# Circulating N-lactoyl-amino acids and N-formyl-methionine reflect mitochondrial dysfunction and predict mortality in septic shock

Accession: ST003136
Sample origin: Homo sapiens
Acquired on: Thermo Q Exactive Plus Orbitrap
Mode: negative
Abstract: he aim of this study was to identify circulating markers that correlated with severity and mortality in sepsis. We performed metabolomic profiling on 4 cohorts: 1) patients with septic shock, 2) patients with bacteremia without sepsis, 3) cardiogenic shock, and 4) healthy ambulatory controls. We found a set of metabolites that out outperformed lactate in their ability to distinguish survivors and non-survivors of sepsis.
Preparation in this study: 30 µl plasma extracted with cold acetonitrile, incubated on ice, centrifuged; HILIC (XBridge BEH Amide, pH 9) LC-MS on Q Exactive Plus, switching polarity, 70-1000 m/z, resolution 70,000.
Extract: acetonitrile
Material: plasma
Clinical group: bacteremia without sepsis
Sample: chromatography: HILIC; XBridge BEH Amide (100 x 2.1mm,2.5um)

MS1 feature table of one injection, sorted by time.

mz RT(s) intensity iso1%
157.087 853 4.3e4 -
297.244 853 4.1e4 -
271.228 853 3.6e4 -
269.213 853 3.2e4 -
325.185 855 1.6e5 -
311.169 855 1.4e5 -
227.202 855 9.1e4 -
241.218 855 5.9e4 -
222.968 855 5.3e4 -
99.009 855 4.1e4 -
297.153 855 3.7e4 -
229.002 855 3.4e4 -
299.259 855 3.4e4 -
118.041 856 1.4e5 -
116.025 856 7.1e4 -
339.200 856 6.6e4 -
281.249 856 5.9e4 -
132.057 856 5.3e4 -
167.021 856 3.8e4 -
130.051 856 3.7e4 -
269.249 856 3.5e4 -
105.047 856 3.2e4 -
91.030 857 3.6e5 -
130.041 857 8.6e4 -
134.047 857 8.0e4 -
352.213 857 7.9e4 23
120.057 857 7.4e4 -
144.057 857 5.6e4 -
164.012 857 4.9e4 -
235.122 857 4.3e4 -
156.057 857 3.4e4 -
181.052 857 3.3e4 -
142.041 859 7.6e4 16
292.192 859 3.9e4 -
227.005 860 4.9e5 -
122.025 860 1.1e5 -
285.990 860 7.8e4 -
234.922 860 7.6e4 -
136.991 860 5.7e4 -
117.046 860 3.0e4 -
167.983 861 9.4e4 -
128.045 861 4.3e4 -
228.005 861 4.1e4 -
172.882 861 2.8e4 -
391.289 864 6.2e4 28
196.984 864 3.3e4 -
124.040 865 6.9e4 -
118.918 868 1.6e5 -
116.973 868 6.0e4 -
189.090 868 2.9e4 -
168.981 869 6.5e4 -
328.985 869 4.6e4 -
130.061 869 2.9e4 -
278.001 870 4.0e4 -
246.981 872 1.4e5 -
351.013 872 4.3e4 -
286.974 872 3.9e4 -
156.005 872 3.6e4 -
358.946 876 2.7e4 -
220.945 877 5.8e4 -
184.995 877 4.3e4 -
330.990 878 2.9e4 -
236.953 881 1.0e5 -
204.971 882 1.1e5 -
155.947 882 9.1e4 -
248.987 882 6.5e4 -
374.328 884 7.2e4 24
336.964 885 4.8e4 -
172.952 885 4.0e4 -
122.025 886 1.0e5 -
173.958 887 6.7e5 -
174.955 887 4.1e5 -
286.912 887 3.0e5 -
197.994 887 8.0e4 -
156.944 887 6.3e4 -
198.991 887 5.5e4 -
314.929 887 5.1e4 -
334.939 887 4.3e4 -
250.982 889 1.4e5 -
313.053 889 8.9e4 21
156.998 889 5.4e4 -
186.077 889 4.8e4 -
270.935 890 3.3e4 -
310.902 891 3.2e5 -
256.962 891 1.2e5 -
287.912 891 4.9e4 -
257.016 891 4.6e4 -
178.984 891 3.4e4 -
136.936 891 3.2e4 -
292.892 893 2.4e5 -
254.961 893 2.3e5 -
179.038 893 2.1e5 -
209.934 893 1.4e5 16
288.909 893 1.2e5 -
311.902 893 6.5e4 -
396.865 893 5.9e4 25
348.935 893 5.9e4 26
312.899 893 4.7e4 -
474.843 893 4.7e4 43
299.972 893 4.0e4 -
294.889 893 4.0e4 -
252.925 893 3.5e4 -
295.086 893 3.1e4 -
293.891 895 4.9e4 -
172.966 895 4.5e4 -
210.932 897 5.5e5 -
119.035 897 3.6e5 -
174.962 897 9.3e4 -
221.031 897 8.9e4 -
252.979 897 6.0e4 -
148.041 897 4.9e4 -
360.935 897 4.8e4 -
275.936 897 4.5e4 -
276.943 897 4.3e4 -
417.906 897 3.2e4 -
278.998 897 2.8e4 -
173.004 897 2.7e4 -
336.899 898 4.0e5 23
343.995 898 3.1e5 -
418.902 898 1.1e5 24
335.903 898 1.0e5 -
414.876 898 4.4e4 -
304.994 898 3.2e4 -
212.929 898 3.2e4 -
242.104 898 2.9e4 -
356.899 898 2.7e4 -
300.968 899 1.5e5 -
156.013 899 1.3e5 -
260.918 899 4.1e4 -
215.015 899 3.9e4 -
77.016 899 2.7e4 -
258.921 901 3.9e5 -
98.025 901 3.5e5 -
88.988 901 1.8e5 -
340.924 901 1.6e5 21
102.038 901 9.0e4 -
211.932 901 5.2e4 -
310.141 901 3.6e4 -
440.885 901 3.3e4 -
268.131 901 3.3e4 -
301.968 901 3.1e4 -
257.925 902 1.1e5 -
144.067 902 5.6e4 -
138.020 902 4.1e4 -
344.998 902 3.7e4 -
277.932 902 3.3e4 -
116.973 903 9.4e4 -
339.928 905 5.2e4 -
280.958 905 2.9e4 -
382.971 905 2.9e4 -
168.067 905 2.7e4 -
198.954 906 1.2e5 -
124.002 906 7.3e4 -
197.093 906 6.8e4 -
278.929 906 3.2e4 -
180.952 907 4.4e4 -
276.932 908 2.0e5 -
235.954 908 1.9e5 -
118.970 910 3.5e4 -
259.921 912 7.0e4 -
98.044 912 2.9e4 -
182.989 914 9.7e4 -
176.984 914 9.6e4 -
165.041 914 7.7e4 -
146.025 915 8.0e4 -
313.079 915 4.2e4 -
80.917 915 3.6e4 -
380.906 915 3.4e4 -
130.931 915 2.9e4 -
222.991 916 7.8e4 -
96.009 918 1.9e5 -
239.060 918 7.9e4 -
223.028 918 2.9e4 -
114.936 919 7.7e4 -
267.091 919 4.6e4 -
116.934 919 3.8e4 -
358.881 919 3.3e4 -
283.265 920 2.5e5 21
112.986 920 1.9e5 -
311.169 920 1.1e5 16
191.108 920 9.5e4 -
265.075 920 6.3e4 -
98.949 920 6.0e4 -
339.200 920 5.5e4 -
265.148 920 4.2e4 -
416.022 920 3.7e4 -
82.954 920 3.4e4 -
121.014 920 3.2e4 -
188.966 920 3.1e4 -
220.887 920 3.0e4 -
97.041 922 5.3e5 -
255.233 922 3.9e5 17
325.185 922 1.0e5 17
135.971 922 7.0e4 -
194.940 922 6.3e4 -
74.962 922 4.7e4 -
119.947 922 4.1e4 -
297.153 922 3.7e4 -
160.912 922 3.5e4 -
158.912 922 3.4e4 -
